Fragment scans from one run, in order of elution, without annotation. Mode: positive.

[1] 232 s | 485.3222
mz, abundance
303.1828, 1.00
304.1848, 0.33
176.1180, 0.32
260.1264, 0.22
235.1191, 0.13
177.1226, 0.09
245.1060, 0.07
217.0756, 0.07
286.1569, 0.06
275.1870, 0.06
134.0707, 0.06
159.0895, 0.06
147.0912, 0.05
232.1129, 0.05
305.1820, 0.05
236.1220, 0.05
303.0682, 0.05
157.0617, 0.05
196.9990, 0.05
146.0773, 0.04
251.2043, 0.04
303.1076, 0.04

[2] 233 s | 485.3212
mz, abundance
303.1823, 1.00
176.1181, 0.48
304.1834, 0.23
260.1253, 0.09
235.1195, 0.08
245.1024, 0.08
217.0708, 0.07
305.1823, 0.06
261.1285, 0.06
204.1112, 0.05
149.1032, 0.05
161.0934, 0.05
159.0887, 0.05
286.1495, 0.04
147.0894, 0.04
164.1149, 0.04
236.1203, 0.04
258.1618, 0.04
148.0896, 0.04
285.1696, 0.04
374.8206, 0.04
205.1071, 0.04

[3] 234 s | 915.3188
mz, abundance
432.0636, 1.00
488.1266, 1.00
434.0613, 0.73
490.1232, 0.45
489.1493, 0.37
398.0786, 0.33
433.0569, 0.33
407.7869, 0.31
326.8037, 0.30
491.1297, 0.30
207.0383, 0.28
828.2242, 0.25
220.0701, 0.24
349.2060, 0.24
459.8817, 0.24
688.9731, 0.24
728.5778, 0.24
292.8036, 0.23
435.0688, 0.23
514.8046, 0.23
141.9134, 0.22
238.1454, 0.21

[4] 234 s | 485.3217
mz, abundance
303.1824, 1.00
176.1171, 0.36
304.1843, 0.27
245.1024, 0.11
260.1303, 0.10
235.1188, 0.10
149.1078, 0.09
258.1606, 0.07
159.0890, 0.06
177.1208, 0.05
275.1895, 0.05
285.1675, 0.05
207.1208, 0.05
148.0985, 0.04
305.1891, 0.04
286.1546, 0.04
233.1350, 0.04
147.0916, 0.04
303.1381, 0.03
132.0795, 0.03
162.1690, 0.03
174.1139, 0.03

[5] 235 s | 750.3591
mz, abundance
448.1840, 1.00
449.1878, 0.37
450.1934, 0.25
132.9868, 0.13
533.2615, 0.12
698.9356, 0.11
303.0549, 0.10
446.3715, 0.10
447.8916, 0.10
148.0846, 0.09
508.2464, 0.09
484.5811, 0.09
341.0276, 0.08
417.0513, 0.08
537.2400, 0.08
672.1151, 0.08
496.3099, 0.08
415.0864, 0.08
107.9610, 0.08
658.7457, 0.08
250.9304, 0.07
416.9782, 0.07

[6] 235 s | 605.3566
mz, abundance
303.1828, 1.00
176.1208, 0.21
304.1832, 0.21
235.1157, 0.09
445.1865, 0.08
305.1874, 0.08
182.0820, 0.07
203.0570, 0.07
115.0535, 0.07
302.9925, 0.07
127.0906, 0.06
186.1030, 0.06
96.0964, 0.06
285.1690, 0.06
217.0513, 0.06
236.0280, 0.06
358.1521, 0.06
179.1317, 0.06
436.9145, 0.06
165.8368, 0.06
299.8825, 0.06
112.9179, 0.06

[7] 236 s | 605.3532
mz, abundance
303.1839, 1.00
235.1214, 0.17
260.1272, 0.17
304.1833, 0.17
176.1197, 0.14
291.0801, 0.08
448.8649, 0.08
218.0703, 0.08
230.1576, 0.08
451.1237, 0.08
147.0838, 0.07
301.8092, 0.07
149.1014, 0.07
192.0612, 0.07
208.1198, 0.07
245.1008, 0.07
301.9925, 0.07
605.3564, 0.07
177.1236, 0.07
221.1348, 0.07
261.1341, 0.07
275.1837, 0.07

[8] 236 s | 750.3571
mz, abundance
448.1815, 1.00
449.1904, 0.33
323.1519, 0.21
366.3729, 0.19
398.8264, 0.19
497.9747, 0.18
392.8983, 0.18
450.1885, 0.17
357.2153, 0.16
536.8117, 0.16
308.8622, 0.16
391.0187, 0.16
448.8860, 0.16
570.9743, 0.16
432.0776, 0.15
453.6977, 0.14
644.3035, 0.14
214.1321, 0.14
541.0858, 0.14
478.0972, 0.14
484.7569, 0.14
505.0706, 0.14

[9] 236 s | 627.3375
mz, abundance
448.1953, 1.00
325.1664, 0.88
331.1653, 0.79
147.0958, 0.72
362.2170, 0.70
401.0156, 0.67
434.8000, 0.66
177.1091, 0.61
514.9954, 0.58
426.1036, 0.53
520.9429, 0.53
134.9983, 0.49
388.8178, 0.47
399.0928, 0.47
326.1248, 0.46
562.7385, 0.46
311.1260, 0.45
625.3930, 0.43
514.7921, 0.42
625.2138, 0.39
199.0975, 0.38
538.0621, 0.34

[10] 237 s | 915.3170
mz, abundance
488.1248, 1.00
432.0664, 0.85
434.0601, 0.47
490.1294, 0.35
489.1277, 0.22
491.1218, 0.19
435.0662, 0.19
487.9565, 0.13
549.9317, 0.13
188.0222, 0.12
400.1987, 0.12
431.9698, 0.12
423.4001, 0.11
334.1783, 0.10
789.9742, 0.10
253.7698, 0.10
436.0706, 0.10
491.8684, 0.10
132.9915, 0.09
435.7050, 0.09
824.8552, 0.09
335.6680, 0.09

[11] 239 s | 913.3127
mz, abundance
488.1249, 1.00
432.0634, 0.69
490.1237, 0.59
434.0607, 0.42
433.0674, 0.26
489.1303, 0.24
491.1414, 0.12
492.0978, 0.09
341.1306, 0.08
261.0857, 0.08
396.3417, 0.08
489.8002, 0.08
488.8964, 0.08
434.1340, 0.07
231.9150, 0.07
437.8054, 0.07
429.7511, 0.07
364.4208, 0.07
328.0106, 0.06
338.0570, 0.06
391.2231, 0.06
430.7791, 0.06

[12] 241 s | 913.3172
mz, abundance
488.1272, 1.00
432.0637, 0.61
490.1241, 0.46
434.0613, 0.43
433.0678, 0.18
489.1285, 0.14
435.0649, 0.10
199.0107, 0.06
491.1268, 0.06
186.0083, 0.05
113.0917, 0.05
223.9289, 0.05
506.1506, 0.05
486.5342, 0.05
121.8682, 0.04
416.3210, 0.04
671.6058, 0.04
273.1967, 0.04
487.7858, 0.04
508.1320, 0.04
188.0225, 0.04
206.0492, 0.04

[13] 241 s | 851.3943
mz, abundance
426.2031, 1.00
358.1663, 0.39
427.2061, 0.25
302.1047, 0.18
428.2112, 0.10
359.1663, 0.08
273.1281, 0.05
273.0618, 0.04
371.1426, 0.04
362.2022, 0.03
358.2274, 0.03
734.8522, 0.03
808.0051, 0.03
254.2556, 0.03
224.2030, 0.03
99.0686, 0.03
330.8398, 0.03
288.9335, 0.03
304.1069, 0.03
335.6758, 0.03

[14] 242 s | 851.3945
mz, abundance
426.2017, 1.00
427.2100, 0.36
358.1649, 0.30
302.0989, 0.29
303.1086, 0.16
370.1370, 0.16
356.8772, 0.12
317.6586, 0.12
251.8556, 0.11
210.0915, 0.11
425.8699, 0.11
367.7651, 0.11
430.9617, 0.10
428.2335, 0.10
272.1516, 0.09
470.9612, 0.09
358.0889, 0.09
371.1278, 0.09
301.0942, 0.09
610.0049, 0.08
127.0303, 0.08
162.0477, 0.08

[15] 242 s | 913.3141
mz, abundance
488.1271, 1.00
432.0609, 0.91
490.1212, 0.55
489.1307, 0.42
434.0623, 0.38
433.0626, 0.23
491.1361, 0.18
324.1333, 0.08
206.0378, 0.06
207.1249, 0.06
216.0267, 0.06
434.2238, 0.06
169.1834, 0.06
448.1910, 0.06
391.0428, 0.06
431.9250, 0.06
398.3182, 0.06
204.7713, 0.05
405.7329, 0.05
435.0633, 0.05
733.0675, 0.05
329.0827, 0.05

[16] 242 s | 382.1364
mz, abundance
146.0603, 1.00
147.0625, 0.42
138.0473, 0.36
172.1101, 0.30
291.2061, 0.30
205.9064, 0.30
217.1011, 0.30
272.9763, 0.30
284.1406, 0.30
178.1159, 0.25
198.0740, 0.24
324.9400, 0.24
106.0383, 0.23
98.9743, 0.22
185.1245, 0.20
130.0632, 0.18
128.0440, 0.15
129.0482, 0.15
177.1000, 0.14
162.0984, 0.11

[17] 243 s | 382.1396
mz, abundance
146.0596, 1.00
147.0602, 0.34
129.0524, 0.21
126.9650, 0.17
254.9982, 0.16
207.0900, 0.16
154.0608, 0.15
247.0736, 0.15
146.0186, 0.15
125.0347, 0.14
140.0583, 0.14
343.0631, 0.14
217.0982, 0.13
262.2059, 0.13
170.0462, 0.12
125.0502, 0.08
252.9238, 0.08

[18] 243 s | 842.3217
mz, abundance
432.0584, 1.00
488.1280, 0.82
434.0643, 0.77
433.0714, 0.66
489.1118, 0.46
490.1198, 0.44
417.1223, 0.30
119.8941, 0.29
369.9737, 0.27
354.1945, 0.27
418.1657, 0.26
435.0544, 0.25
224.1250, 0.23
432.1815, 0.22
388.8448, 0.21
418.1324, 0.21
200.0251, 0.20
436.7605, 0.19
490.3111, 0.19
500.8028, 0.19
415.3865, 0.19
432.2384, 0.18

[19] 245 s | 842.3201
mz, abundance
434.0617, 1.00
488.1276, 0.99
432.0591, 0.96
490.1065, 0.84
417.1165, 0.68
435.0529, 0.55
395.7706, 0.40
489.1315, 0.40
491.1349, 0.35
479.3848, 0.31
215.1667, 0.30
287.1535, 0.30
443.2058, 0.30
419.1398, 0.29
429.8369, 0.29
712.9001, 0.29
420.1129, 0.28
273.1562, 0.26
435.9159, 0.26
434.1059, 0.26
589.7147, 0.26
838.9003, 0.26

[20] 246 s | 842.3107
mz, abundance
432.0571, 1.00
488.1271, 0.92
417.1208, 0.46
433.1115, 0.46
434.0587, 0.41
404.1055, 0.35
416.2952, 0.34
233.0709, 0.32
205.0868, 0.30
512.8915, 0.30
419.1470, 0.29
353.1866, 0.28
419.2160, 0.28
461.1074, 0.28
380.1142, 0.28
409.9601, 0.28
506.8065, 0.28
224.1367, 0.27
403.8895, 0.27
435.0646, 0.27
716.6892, 0.27
294.8813, 0.25

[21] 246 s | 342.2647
mz, abundance
296.1418, 1.00
282.1226, 0.45
253.0842, 0.41
240.1107, 0.40
268.1086, 0.37
198.0762, 0.34
226.0927, 0.30
297.1367, 0.27
173.1329, 0.27
130.0332, 0.25
232.7915, 0.24
227.1114, 0.22
178.0648, 0.21
254.1296, 0.20
100.9020, 0.20
212.1162, 0.20
153.9470, 0.19
298.1486, 0.19
173.0779, 0.19
252.0772, 0.19
264.1074, 0.19
128.8353, 0.18

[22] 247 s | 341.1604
mz, abundance
296.1402, 1.00
268.1036, 0.30
253.0862, 0.25
213.1035, 0.21
254.0910, 0.19
198.0737, 0.18
254.1393, 0.15
210.2324, 0.13
158.0388, 0.13
163.1488, 0.12
224.0815, 0.12
209.1660, 0.12
269.0959, 0.12
281.1184, 0.12
285.2179, 0.12
240.1122, 0.11
185.0698, 0.11
199.0860, 0.11
226.0600, 0.11
267.0963, 0.11
134.9750, 0.11
230.1361, 0.11

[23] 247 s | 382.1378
mz, abundance
146.0592, 1.00
138.0543, 0.30
217.1026, 0.26
128.0470, 0.22
95.0437, 0.15
98.9325, 0.13
108.0416, 0.12
244.1944, 0.12
147.0619, 0.11
133.0878, 0.10
174.0928, 0.10
97.9943, 0.09
328.8653, 0.09
106.0545, 0.08
177.0916, 0.08
377.2639, 0.08
223.9135, 0.07
241.0353, 0.07
297.0731, 0.07
147.0811, 0.06
148.1548, 0.06
307.0769, 0.05

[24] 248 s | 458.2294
mz, abundance
245.0836, 1.00
302.0971, 0.78
316.1189, 0.71
165.0994, 0.60
203.0257, 0.58
310.9325, 0.57
114.0884, 0.51
246.0612, 0.51
271.0225, 0.51
315.3173, 0.51
260.0831, 0.49
217.0514, 0.47
273.1137, 0.47
386.0592, 0.47
220.9628, 0.46
256.0098, 0.46
229.0925, 0.45
390.1763, 0.45
218.1141, 0.43
238.8771, 0.43
100.0757, 0.42
172.1131, 0.42

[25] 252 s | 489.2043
mz, abundance
302.1013, 1.00
273.1129, 0.66
217.0479, 0.59
157.0561, 0.49
131.0399, 0.46
244.0615, 0.41
133.0327, 0.39
175.0422, 0.37
358.1735, 0.37
245.0479, 0.31
171.0494, 0.31
359.1714, 0.28
137.0525, 0.26
284.2741, 0.25
290.0991, 0.25
316.1767, 0.24
431.1300, 0.24
229.1012, 0.24
354.9874, 0.24
95.0612, 0.23
161.0607, 0.22
302.1753, 0.22

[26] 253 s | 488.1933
mz, abundance
302.1050, 1.00
358.1652, 0.71
217.0506, 0.68
488.1958, 0.57
131.0355, 0.51
273.1125, 0.47
99.0681, 0.43
245.0428, 0.39
157.0510, 0.36
359.1754, 0.25
165.0126, 0.19
218.0554, 0.19
119.8768, 0.18
361.8986, 0.18
274.1155, 0.17
257.9467, 0.16
96.0653, 0.16
114.9831, 0.16
256.0674, 0.16
303.1008, 0.16
368.8990, 0.16
159.0564, 0.16

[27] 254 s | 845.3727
mz, abundance
423.1919, 1.00
367.1294, 0.73
368.1295, 0.24
424.1955, 0.24
149.0709, 0.12
369.1329, 0.09
355.1314, 0.08
150.0823, 0.07
121.0732, 0.06
121.0585, 0.05
259.0634, 0.05
425.1886, 0.05
306.2440, 0.04
356.1384, 0.04
135.0028, 0.04
182.9747, 0.04
306.2719, 0.03
642.9647, 0.03
331.8463, 0.03
339.1410, 0.03
174.1980, 0.03
307.8309, 0.03

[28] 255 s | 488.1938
mz, abundance
302.1078, 1.00
214.0678, 0.67
303.1104, 0.51
217.0494, 0.50
155.0456, 0.42
176.0311, 0.40
249.9131, 0.37
359.1779, 0.37
99.0675, 0.36
245.0474, 0.34
358.1710, 0.34
218.0554, 0.33
136.9733, 0.32
171.0615, 0.32
213.0759, 0.32
188.0631, 0.32
238.8372, 0.32
193.0497, 0.31
194.0576, 0.29
212.0661, 0.29
157.0527, 0.28
250.0327, 0.27

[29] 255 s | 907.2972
mz, abundance
429.0522, 1.00
485.1117, 0.82
431.0551, 0.55
487.1163, 0.42
432.0479, 0.38
488.1169, 0.24
486.1199, 0.21
445.1707, 0.19
485.1732, 0.17
430.0610, 0.16
376.2867, 0.14
374.6938, 0.14
484.2132, 0.13
486.1919, 0.12
429.1406, 0.12
433.0623, 0.12
897.5153, 0.11
614.6825, 0.11
694.7430, 0.10
297.0286, 0.10
420.3829, 0.10
489.1132, 0.10

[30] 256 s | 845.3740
mz, abundance
423.1922, 1.00
367.1294, 0.78
424.1968, 0.30
368.1323, 0.27
149.0717, 0.09
355.1225, 0.09
425.1972, 0.07
356.1413, 0.05
369.1204, 0.05
231.0606, 0.05
120.0457, 0.04
150.0797, 0.04
347.0152, 0.04
424.2643, 0.04
408.0605, 0.04
287.1337, 0.03
156.1852, 0.03
158.9684, 0.03
424.1055, 0.03
333.4143, 0.03
511.7521, 0.03
570.6643, 0.03

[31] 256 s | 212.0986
mz, abundance
107.0604, 1.00
106.0736, 0.66
175.0355, 0.61
119.0583, 0.55
134.0770, 0.53
189.0536, 0.53
147.0439, 0.50
161.0607, 0.46
120.0439, 0.45
135.0559, 0.38
110.9302, 0.38
135.0791, 0.36
121.0706, 0.34
187.0544, 0.34
125.0302, 0.32
123.0431, 0.32
117.0712, 0.30
191.0646, 0.30
109.0099, 0.30
150.0237, 0.29
151.0444, 0.29
174.0640, 0.29

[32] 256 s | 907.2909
mz, abundance
429.0523, 1.00
487.1145, 0.69
485.1107, 0.61
431.0502, 0.42
430.0556, 0.28
485.1808, 0.26
487.1782, 0.19
486.1302, 0.15
169.0535, 0.12
191.0059, 0.11
306.8921, 0.11
257.8794, 0.11
387.4527, 0.11
483.3680, 0.11
147.1149, 0.11
452.7648, 0.10
689.6843, 0.10
733.4213, 0.10
425.1544, 0.10
423.1991, 0.10
546.2919, 0.10
308.9982, 0.09

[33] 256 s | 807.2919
mz, abundance
385.1117, 1.00
281.0617, 0.27
445.2115, 0.25
386.1125, 0.22
239.0894, 0.21
446.1775, 0.20
599.7190, 0.19
700.1883, 0.18
336.8721, 0.17
526.7502, 0.17
382.2791, 0.16
383.1980, 0.16
402.8545, 0.16
403.1262, 0.16
352.8906, 0.15
374.7977, 0.15
531.1447, 0.15
547.7396, 0.15
776.3385, 0.14
367.1275, 0.14
656.0204, 0.14
745.8981, 0.14

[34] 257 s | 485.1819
mz, abundance
169.0520, 1.00
485.1853, 0.69
170.0586, 0.40
155.0475, 0.38
429.1180, 0.31
171.0516, 0.28
212.0706, 0.25
157.0451, 0.25
182.0371, 0.23
214.0687, 0.18
184.0247, 0.15
211.0644, 0.14
116.0076, 0.12
476.1749, 0.12
430.1194, 0.11
158.0557, 0.11
169.0199, 0.11
130.9291, 0.10
141.1510, 0.10
183.0443, 0.10
108.1306, 0.10
215.0824, 0.10

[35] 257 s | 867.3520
mz, abundance
445.1708, 1.00
446.1760, 0.48
384.2156, 0.19
215.0590, 0.18
446.0971, 0.18
328.7931, 0.17
509.7730, 0.17
447.3896, 0.16
549.2360, 0.16
448.1941, 0.15
444.8925, 0.15
154.0929, 0.14
438.8803, 0.14
639.7789, 0.14
448.4301, 0.14
600.7041, 0.14
443.2142, 0.13
447.1839, 0.13
453.1630, 0.13
543.3281, 0.12
439.1722, 0.12
590.0298, 0.12

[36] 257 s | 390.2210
mz, abundance
160.0742, 1.00
158.0955, 0.80
172.1071, 0.71
156.0851, 0.69
302.1393, 0.65
132.0438, 0.60
157.0860, 0.47
143.0753, 0.41
161.0789, 0.39
358.1978, 0.35
303.1400, 0.32
170.1059, 0.31
329.1722, 0.31
155.1075, 0.29
107.0706, 0.28
130.0724, 0.28
119.0913, 0.27
165.0824, 0.27
168.0716, 0.27
199.1163, 0.26
152.0809, 0.26
215.1553, 0.26

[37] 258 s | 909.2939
mz, abundance
485.1876, 1.00
488.1222, 0.71
487.1921, 0.66
486.1856, 0.61
212.0618, 0.54
370.0350, 0.46
116.0377, 0.45
133.9917, 0.44
429.0493, 0.42
201.7685, 0.41
182.0363, 0.40
462.8405, 0.38
423.1950, 0.35
486.2298, 0.35
327.3619, 0.34
446.1864, 0.33
107.9672, 0.32
488.1895, 0.32
682.7761, 0.32
485.0927, 0.31
432.0568, 0.30
429.1198, 0.29

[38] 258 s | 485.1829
mz, abundance
169.0530, 1.00
155.0497, 0.25
171.0486, 0.23
182.0360, 0.14
212.0707, 0.13
485.1862, 0.11
157.0477, 0.11
170.0587, 0.11
211.0687, 0.08
214.0687, 0.07
429.1147, 0.04
183.0373, 0.04
183.0673, 0.04
177.1128, 0.04
184.0318, 0.04
373.2581, 0.04
430.1148, 0.04
219.9611, 0.03
158.0471, 0.03
159.0513, 0.03
181.9960, 0.03
234.9193, 0.03

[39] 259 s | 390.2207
mz, abundance
303.1515, 1.00
201.1238, 0.91
172.1125, 0.90
160.0771, 0.66
302.1408, 0.59
166.0932, 0.57
224.1261, 0.52
188.1079, 0.48
263.1491, 0.47
111.0476, 0.44
134.1070, 0.44
222.1284, 0.44
285.1709, 0.43
114.9937, 0.42
149.0210, 0.42
244.1509, 0.42
285.2549, 0.41
271.1471, 0.40
152.0809, 0.39
156.1031, 0.39
170.0968, 0.39
220.1335, 0.38

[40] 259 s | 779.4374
mz, abundance
224.1280, 1.00
242.9364, 0.38
434.8036, 0.34
107.9693, 0.32
226.1510, 0.32
381.2119, 0.31
183.0959, 0.30
248.7408, 0.28
303.1459, 0.28
220.9451, 0.27
310.8483, 0.27
345.2416, 0.27
605.1956, 0.25
741.6211, 0.25
309.8245, 0.24
423.2278, 0.24
495.8666, 0.24
545.2877, 0.24
331.1939, 0.23
384.9182, 0.23
394.8531, 0.23
543.3282, 0.22

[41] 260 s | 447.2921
mz, abundance
447.2926, 1.00
245.0128, 0.21
120.0662, 0.18
331.2659, 0.18
368.9021, 0.18
385.2223, 0.18
193.0451, 0.15
162.1966, 0.14
379.1253, 0.13
322.8719, 0.13
442.0460, 0.13
351.8814, 0.12
382.6795, 0.11
412.3410, 0.10
443.7088, 0.07
384.8513, 0.03

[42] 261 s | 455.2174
mz, abundance
367.1256, 1.00
149.0723, 0.73
119.0599, 0.50
355.1394, 0.46
231.0704, 0.39
237.0278, 0.38
110.0764, 0.33
368.1312, 0.33
169.0534, 0.32
369.1469, 0.30
165.0609, 0.28
202.1360, 0.28
261.0917, 0.28
192.0745, 0.28
138.1264, 0.27
228.1654, 0.27
190.0579, 0.26
204.0620, 0.26
247.0859, 0.26
203.0618, 0.26
276.1315, 0.26
121.0737, 0.25

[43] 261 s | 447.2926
mz, abundance
447.2943, 1.00
419.6644, 0.17
232.9221, 0.17
253.1071, 0.17
378.0139, 0.17
424.9694, 0.15
292.3134, 0.14
445.2910, 0.13
181.9985, 0.13
445.0894, 0.13
335.0004, 0.11
368.1189, 0.11
275.8604, 0.10
365.2643, 0.10
134.9633, 0.10
300.8998, 0.10
315.8969, 0.09
433.5175, 0.07
231.9874, 0.07
305.9685, 0.06
392.8145, 0.03
425.0760, 0.02

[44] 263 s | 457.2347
mz, abundance
138.1293, 1.00
367.1303, 0.98
191.0690, 0.75
203.0700, 0.74
157.0473, 0.70
121.0730, 0.64
231.0617, 0.58
302.1017, 0.58
171.0549, 0.50
123.8293, 0.41
149.0752, 0.41
193.0610, 0.39
120.0403, 0.39
244.9418, 0.39
427.1314, 0.39
330.9843, 0.38
112.0463, 0.36
331.2161, 0.36
108.0480, 0.35
121.1003, 0.35
410.0860, 0.35
95.0847, 0.34

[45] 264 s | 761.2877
mz, abundance
201.1031, 1.00
150.0589, 0.41
132.0829, 0.38
151.0621, 0.36
380.1605, 0.29
381.1638, 0.24
215.1178, 0.23
221.0918, 0.23
203.0999, 0.23
229.1051, 0.21
139.8184, 0.21
238.1123, 0.20
501.8020, 0.20
222.0946, 0.19
358.1791, 0.18
204.0726, 0.18
252.9496, 0.18
546.7398, 0.18
163.0856, 0.17
394.1581, 0.17
176.0737, 0.17
404.1667, 0.16

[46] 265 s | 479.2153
mz, abundance
165.0563, 1.00
254.0619, 1.00
477.2492, 0.98
227.1211, 0.96
239.9370, 0.92
305.0545, 0.85
479.2209, 0.85
298.1038, 0.83
274.8604, 0.81
279.0405, 0.79
404.0787, 0.79
133.0835, 0.71
189.0911, 0.71
273.8911, 0.71
304.9502, 0.25

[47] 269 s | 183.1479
mz, abundance
101.9497, 1.00
172.0822, 0.51
144.0533, 0.50
169.0668, 0.38
170.0854, 0.38
134.9429, 0.35
155.0556, 0.33
166.0550, 0.33
162.1794, 0.05

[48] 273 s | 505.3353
mz, abundance
505.3325, 1.00
408.1712, 0.20
491.9341, 0.10
282.1839, 0.10
489.6676, 0.10
305.0260, 0.09
112.1093, 0.09
307.1570, 0.09
132.0817, 0.08
357.0341, 0.08
449.2901, 0.08
193.0385, 0.08
368.1994, 0.07
503.0901, 0.07
122.0415, 0.07
359.3243, 0.07
426.1809, 0.07
446.1484, 0.06
121.1001, 0.06
432.2092, 0.06
456.1718, 0.06
447.8358, 0.06

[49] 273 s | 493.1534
mz, abundance
193.0495, 1.00
149.0208, 0.21
408.1849, 0.12
176.9062, 0.10
137.0293, 0.09
146.8953, 0.08
443.1392, 0.08
100.9180, 0.08
313.9333, 0.08
163.0363, 0.08
107.0838, 0.08
110.0326, 0.08
178.0228, 0.08
195.0451, 0.07
332.9528, 0.07
361.2321, 0.07
105.0688, 0.07
201.0707, 0.07
194.0498, 0.07
230.0062, 0.07
271.0585, 0.07
107.0509, 0.07

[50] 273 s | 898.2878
mz, abundance
513.1060, 1.00
515.1003, 0.95
514.1077, 0.43
516.1068, 0.23
408.1726, 0.14
493.1628, 0.12
494.1482, 0.11
244.8292, 0.11
248.1321, 0.10
313.9016, 0.09
240.9271, 0.09
324.0822, 0.09
364.0710, 0.09
369.1891, 0.09
456.2058, 0.09
515.0035, 0.09
411.1298, 0.09
424.1576, 0.08
531.1262, 0.08
509.1169, 0.08
594.8061, 0.08
430.9811, 0.08

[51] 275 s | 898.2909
mz, abundance
513.1046, 1.00
514.1050, 0.29
515.1014, 0.26
516.1055, 0.06
341.8738, 0.04
408.1847, 0.04
305.0438, 0.04
367.0589, 0.04
405.1794, 0.04
422.4548, 0.03
409.1651, 0.03
469.1146, 0.03
372.9394, 0.03
792.8693, 0.03
327.0851, 0.03
410.2045, 0.03
308.1665, 0.03
363.0811, 0.03
372.0866, 0.03
420.2527, 0.03
364.0668, 0.03
833.4464, 0.03

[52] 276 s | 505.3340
mz, abundance
505.3394, 1.00
408.1775, 0.13
208.0943, 0.06
364.2508, 0.06
180.1405, 0.05
200.0595, 0.05
471.1516, 0.05
330.0622, 0.05
382.9889, 0.05
193.0515, 0.05
234.9292, 0.05
396.1090, 0.05
318.8839, 0.05
136.1178, 0.05
231.0617, 0.05
477.0498, 0.05
164.1117, 0.05
242.0817, 0.05
469.1492, 0.05
313.7899, 0.05
491.3092, 0.04
135.0402, 0.04

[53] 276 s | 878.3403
mz, abundance
408.1817, 1.00
493.1578, 0.45
409.1849, 0.40
494.1605, 0.33
107.9684, 0.18
426.1864, 0.14
368.1863, 0.12
200.1074, 0.12
191.0753, 0.07
100.8624, 0.07
336.9207, 0.06
408.1272, 0.06
410.2600, 0.06
256.2814, 0.06
313.3176, 0.06
427.2185, 0.06
199.7865, 0.06
408.4077, 0.06
469.3949, 0.06
275.0430, 0.05
583.1673, 0.05
874.3492, 0.05

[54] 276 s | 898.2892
mz, abundance
513.1054, 1.00
515.1002, 0.45
408.1780, 0.30
514.1097, 0.16
502.7438, 0.15
516.0921, 0.13
285.0945, 0.11
589.2681, 0.11
320.1967, 0.10
693.2192, 0.10
581.3183, 0.10
456.1777, 0.10
470.1412, 0.10
630.9512, 0.10
514.6621, 0.09
677.2196, 0.09
333.7426, 0.09
426.1290, 0.09
456.2372, 0.09
494.1632, 0.09
430.9496, 0.09
477.1324, 0.09

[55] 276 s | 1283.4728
mz, abundance
513.1061, 1.00
515.1028, 0.45
514.1040, 0.31
408.1831, 0.27
493.1603, 0.14
516.0986, 0.09
409.1824, 0.08
399.8812, 0.07
476.1649, 0.07
494.1411, 0.07
511.6188, 0.06
706.2603, 0.06
370.1468, 0.06
515.9633, 0.06
426.1831, 0.06
470.1628, 0.06
559.5334, 0.06
382.7630, 0.05
407.3264, 0.05
868.3214, 0.05
1169.1470, 0.05
200.0595, 0.05

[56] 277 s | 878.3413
mz, abundance
408.1796, 1.00
493.1555, 0.39
107.9662, 0.36
409.1868, 0.30
470.1408, 0.12
495.1620, 0.11
146.1031, 0.11
652.8143, 0.10
305.1241, 0.08
427.0494, 0.08
794.0530, 0.08
823.3365, 0.08
873.9658, 0.08
138.1221, 0.08
167.1212, 0.08
288.3295, 0.08
426.1866, 0.08
427.1810, 0.08
514.6119, 0.08
407.9609, 0.07
418.8751, 0.07
444.1465, 0.07

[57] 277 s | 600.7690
mz, abundance
408.1823, 1.00
409.1765, 0.26
396.6753, 0.20
410.1807, 0.19
405.6607, 0.19
102.0632, 0.17
326.9738, 0.16
354.8758, 0.16
405.1678, 0.16
460.1559, 0.16
396.1671, 0.16
387.1755, 0.14
387.9709, 0.14
404.7552, 0.14
216.0940, 0.14
368.2156, 0.14
430.1645, 0.14
559.8107, 0.14
107.9674, 0.12
302.0411, 0.12
367.8910, 0.12
416.9912, 0.12

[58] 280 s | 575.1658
mz, abundance
162.0546, 1.00
295.0896, 0.71
270.0764, 0.54
367.1462, 0.53
340.1147, 0.51
366.1324, 0.51
269.0817, 0.45
223.1220, 0.34
398.9770, 0.33
458.8200, 0.33
261.1113, 0.32
159.0865, 0.31
342.1385, 0.31
469.1219, 0.30
128.8965, 0.29
196.0367, 0.29
259.7109, 0.29
319.8860, 0.29
201.0341, 0.27
254.9092, 0.26
163.0547, 0.25
354.1181, 0.25

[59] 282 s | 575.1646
mz, abundance
269.0786, 1.00
162.0541, 0.63
295.0972, 0.42
366.1323, 0.35
340.1155, 0.34
190.0519, 0.31
135.0397, 0.30
270.0855, 0.25
146.0593, 0.21
297.9964, 0.20
438.1147, 0.20
163.0546, 0.19
269.1285, 0.19
268.3258, 0.19
110.0601, 0.18
208.0634, 0.17
267.1058, 0.17
227.1114, 0.17
115.9775, 0.17
136.0592, 0.17
239.1139, 0.16
164.0346, 0.15

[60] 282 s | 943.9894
mz, abundance
477.1261, 1.00
617.8044, 0.60
387.2017, 0.53
860.2490, 0.48
371.1535, 0.47
518.2877, 0.45
738.8370, 0.45
460.1660, 0.43
395.1925, 0.40
849.9417, 0.40
614.9186, 0.39
777.8082, 0.39
669.7738, 0.38
864.8669, 0.37
666.6560, 0.36
552.8892, 0.35
508.2189, 0.33
607.1600, 0.32
884.1247, 0.32
525.3074, 0.29
599.7820, 0.29
448.2738, 0.28

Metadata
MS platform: maXis
This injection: material: natural product library compound MLS000877015; method: Bruker maXis qTOF, positive ESI, C18 reversed phase LC-MS/MS; run type: standard
Project: NIH Natural Products Library
